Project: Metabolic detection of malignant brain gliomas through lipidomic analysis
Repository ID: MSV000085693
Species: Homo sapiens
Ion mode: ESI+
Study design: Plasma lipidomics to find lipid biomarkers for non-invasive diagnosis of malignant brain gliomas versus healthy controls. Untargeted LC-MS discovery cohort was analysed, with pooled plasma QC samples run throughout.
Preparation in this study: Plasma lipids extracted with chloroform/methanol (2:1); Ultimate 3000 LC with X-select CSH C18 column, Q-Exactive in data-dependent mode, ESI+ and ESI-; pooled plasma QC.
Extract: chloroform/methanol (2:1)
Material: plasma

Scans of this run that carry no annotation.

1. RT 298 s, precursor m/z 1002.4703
intense (> 33 %):
184.0733
moderate (8–33 %):
86.0970 / 125.0000 / 711.5162 / 1002.4820
faint (≤ 8 %):
98.9846 / 185.0772 / 966.5373

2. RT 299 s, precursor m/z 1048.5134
intense (> 33 %):
184.0732
moderate (8–33 %):
86.0970 / 125.0000 / 1048.5164
faint (≤ 8 %):
185.0770

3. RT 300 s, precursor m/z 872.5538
intense (> 33 %):
184.0733
moderate (8–33 %):
86.0970 / 125.0000
faint (≤ 8 %):
185.0773 / 804.5517 / 872.5581

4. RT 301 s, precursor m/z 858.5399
intense (> 33 %):
184.0733
moderate (8–33 %):
86.0970 / 125.0000 / 858.5356
faint (≤ 8 %):
60.0815 / 185.0771

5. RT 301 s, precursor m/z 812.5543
intense (> 33 %):
184.0733
moderate (8–33 %):
86.0970 / 124.9999 / 812.5551
faint (≤ 8 %):
60.0816 / 185.0771

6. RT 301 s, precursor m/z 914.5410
intense (> 33 %):
184.0733
moderate (8–33 %):
86.0970 / 125.0000 / 914.5447
faint (≤ 8 %):
878.5656

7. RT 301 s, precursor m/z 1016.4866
intense (> 33 %):
184.0733
moderate (8–33 %):
86.0970 / 125.0000 / 1016.4903
faint (≤ 8 %):
71.0736 / 185.0769 / 198.0888

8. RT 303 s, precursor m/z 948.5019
intense (> 33 %):
184.0733
moderate (8–33 %):
86.0970 / 125.0000 / 948.5020
faint (≤ 8 %):
185.0771 / 198.0893 / 880.5115 / 912.5266

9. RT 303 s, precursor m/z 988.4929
intense (> 33 %):
184.0732
moderate (8–33 %):
86.0970 / 124.9999 / 988.4944
faint (≤ 8 %):
185.0768

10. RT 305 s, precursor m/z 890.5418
intense (> 33 %):
184.0732
moderate (8–33 %):
86.0970 / 124.9999 / 890.5443
faint (≤ 8 %):
185.0769 / 198.0889

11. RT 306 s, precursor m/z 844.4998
intense (> 33 %):
184.0733
moderate (8–33 %):
86.0970 / 125.0000 / 844.5085
faint (≤ 8 %):
60.0816 / 185.0769 / 661.4775 / 785.4731

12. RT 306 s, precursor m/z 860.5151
intense (> 33 %):
184.0733
moderate (8–33 %):
86.0970 / 125.0000
faint (≤ 8 %):
60.0816 / 185.0767

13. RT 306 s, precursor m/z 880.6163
intense (> 33 %):
184.0733
moderate (8–33 %):
86.0970 / 822.5637
faint (≤ 8 %):
125.0000 / 185.0770 / 823.5668

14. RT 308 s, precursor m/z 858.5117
intense (> 33 %):
184.0733
moderate (8–33 %):
86.0970 / 125.0000 / 858.5183
faint (≤ 8 %):
60.0815 / 146.9819 / 639.4941 / 800.5793

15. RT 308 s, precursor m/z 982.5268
intense (> 33 %):
184.0733
moderate (8–33 %):
86.0970 / 125.0000 / 982.5357
faint (≤ 8 %):
185.0769 / 198.0889 / 946.5525

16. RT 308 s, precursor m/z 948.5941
intense (> 33 %):
184.0733
moderate (8–33 %):
86.0970 / 125.0000 / 890.5433
faint (≤ 8 %):
185.0770 / 198.0889 / 891.5469

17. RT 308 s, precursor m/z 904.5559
intense (> 33 %):
184.0733
moderate (8–33 %):
86.0970 / 124.9999 / 904.5654
faint (≤ 8 %):
185.0769 / 845.5199 / 846.4892

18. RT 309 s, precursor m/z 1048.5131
intense (> 33 %):
184.0732
moderate (8–33 %):
86.0970 / 124.9999 / 1048.5157
faint (≤ 8 %):
185.0767

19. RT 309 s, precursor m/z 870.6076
intense (> 33 %):
184.0733
moderate (8–33 %):
86.0970 / 125.0000 / 812.5568
faint (≤ 8 %):
185.0772 / 813.5593

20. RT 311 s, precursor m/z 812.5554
intense (> 33 %):
184.0733
moderate (8–33 %):
86.0970 / 125.0000 / 812.5562

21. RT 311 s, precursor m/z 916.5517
intense (> 33 %):
184.0732
moderate (8–33 %):
86.0970 / 124.9999 / 916.5473
faint (≤ 8 %):
185.0769 / 880.5798

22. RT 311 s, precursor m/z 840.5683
intense (> 33 %):
184.0733
moderate (8–33 %):
86.0970 / 125.0000 / 185.0769 / 840.5704
faint (≤ 8 %):
60.0816

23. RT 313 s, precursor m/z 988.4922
intense (> 33 %):
184.0733
moderate (8–33 %):
86.0970 / 125.0000 / 988.4941
faint (≤ 8 %):
185.0770

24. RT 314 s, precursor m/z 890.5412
intense (> 33 %):
184.0732
moderate (8–33 %):
86.0970 / 125.0000 / 890.5433
faint (≤ 8 %):
185.0770

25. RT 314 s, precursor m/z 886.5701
intense (> 33 %):
184.0732
moderate (8–33 %):
86.0970 / 125.0000 / 886.5735
faint (≤ 8 %):
185.0768

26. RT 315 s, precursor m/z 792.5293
intense (> 33 %):
184.0733
moderate (8–33 %):
86.0970 / 125.0000 / 792.5295
faint (≤ 8 %):
60.0816 / 185.0770

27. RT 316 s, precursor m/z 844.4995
intense (> 33 %):
184.0733
moderate (8–33 %):
86.0970 / 125.0000 / 844.4968
faint (≤ 8 %):
60.0816

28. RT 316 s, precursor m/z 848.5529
intense (> 33 %):
184.0732
moderate (8–33 %):
86.0970 / 124.9999
faint (≤ 8 %):
60.0816 / 146.9818 / 185.0770

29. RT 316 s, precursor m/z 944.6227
intense (> 33 %):
184.0733
moderate (8–33 %):
86.0970 / 124.9999 / 886.5712
faint (≤ 8 %):
185.0766 / 887.5749

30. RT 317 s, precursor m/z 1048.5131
intense (> 33 %):
184.0733
moderate (8–33 %):
86.0970 / 125.0000 / 1048.5165
faint (≤ 8 %):
185.0769

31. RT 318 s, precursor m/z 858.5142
intense (> 33 %):
184.0732
moderate (8–33 %):
86.0970 / 124.9999
faint (≤ 8 %):
60.0816 / 185.0768

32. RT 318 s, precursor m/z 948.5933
intense (> 33 %):
184.0732
moderate (8–33 %):
86.0970 / 124.9999 / 890.5430
faint (≤ 8 %):
185.0766 / 891.5465

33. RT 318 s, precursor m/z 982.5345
intense (> 33 %):
184.0732
moderate (8–33 %):
86.0970 / 124.9999 / 982.5419
faint (≤ 8 %):
185.0770 / 946.5557

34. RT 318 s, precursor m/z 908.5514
intense (> 33 %):
86.0970 / 184.0733 / 689.5115 / 908.5539
moderate (8–33 %):
125.0001 / 146.9818 / 690.5174 / 849.4724
faint (≤ 8 %):
71.0737 / 81.0706 / 185.0772 / 198.0895 / 725.4935 / 850.4641

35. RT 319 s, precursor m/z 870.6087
intense (> 33 %):
184.0732
moderate (8–33 %):
86.0970 / 124.9999 / 812.5561
faint (≤ 8 %):
185.0768 / 813.5591

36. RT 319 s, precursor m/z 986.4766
intense (> 33 %):
184.0732
moderate (8–33 %):
86.0970 / 124.9999
faint (≤ 8 %):
185.0769

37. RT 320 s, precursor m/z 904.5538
intense (> 33 %):
184.0734
moderate (8–33 %):
86.0970 / 124.9999 / 846.5005
faint (≤ 8 %):
95.0861 / 185.0771 / 198.0892 / 615.4933 / 721.5350 / 836.5383 / 845.5211

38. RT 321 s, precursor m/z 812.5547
intense (> 33 %):
184.0732
moderate (8–33 %):
86.0970 / 125.0000 / 812.5562
faint (≤ 8 %):
60.0816 / 185.0769

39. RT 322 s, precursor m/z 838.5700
intense (> 33 %):
184.0733
moderate (8–33 %):
86.0970 / 125.0000 / 838.5704
faint (≤ 8 %):
60.0816 / 185.0772

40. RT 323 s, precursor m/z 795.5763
intense (> 33 %):
184.0733
moderate (8–33 %):
86.0970 / 125.0000
faint (≤ 8 %):
60.0816 / 185.0767 / 795.5731

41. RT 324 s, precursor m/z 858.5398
intense (> 33 %):
184.0733
moderate (8–33 %):
86.0970 / 125.0000 / 858.5286
faint (≤ 8 %):
60.0816

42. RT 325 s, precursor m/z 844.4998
intense (> 33 %):
184.0733
moderate (8–33 %):
86.0970 / 124.9999 / 844.4958
faint (≤ 8 %):
60.0816 / 185.0769

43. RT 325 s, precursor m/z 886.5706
intense (> 33 %):
184.0733
moderate (8–33 %):
86.0970 / 125.0000 / 886.5735
faint (≤ 8 %):
185.0769

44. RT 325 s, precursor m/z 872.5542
intense (> 33 %):
184.0733
moderate (8–33 %):
86.0970 / 125.0000 / 872.5558
faint (≤ 8 %):
185.0768

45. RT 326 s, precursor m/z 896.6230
intense (> 33 %):
184.0732
moderate (8–33 %):
86.0970 / 125.0000 / 838.5714
faint (≤ 8 %):
185.0768 / 839.5739

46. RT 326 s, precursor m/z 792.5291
intense (> 33 %):
184.0733
moderate (8–33 %):
86.0970 / 125.0000 / 792.5297
faint (≤ 8 %):
60.0817 / 185.0767

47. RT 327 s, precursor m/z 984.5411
intense (> 33 %):
184.0733
moderate (8–33 %):
86.0970 / 125.0000 / 984.5427
faint (≤ 8 %):
185.0767

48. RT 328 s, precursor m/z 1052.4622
intense (> 33 %):
184.0733
moderate (8–33 %):
86.0970 / 125.0000 / 1052.4686
faint (≤ 8 %):
98.9845 / 185.0768

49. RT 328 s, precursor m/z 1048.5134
intense (> 33 %):
184.0733
moderate (8–33 %):
86.0970 / 125.0000 / 1048.5178
faint (≤ 8 %):
98.9846 / 185.0767

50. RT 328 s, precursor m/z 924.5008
intense (> 33 %):
184.0733
moderate (8–33 %):
86.0970 / 125.0000 / 185.0770 / 924.4944

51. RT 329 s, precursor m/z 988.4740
intense (> 33 %):
184.0732
moderate (8–33 %):
86.0970 / 125.0000 / 185.0769 / 988.4805
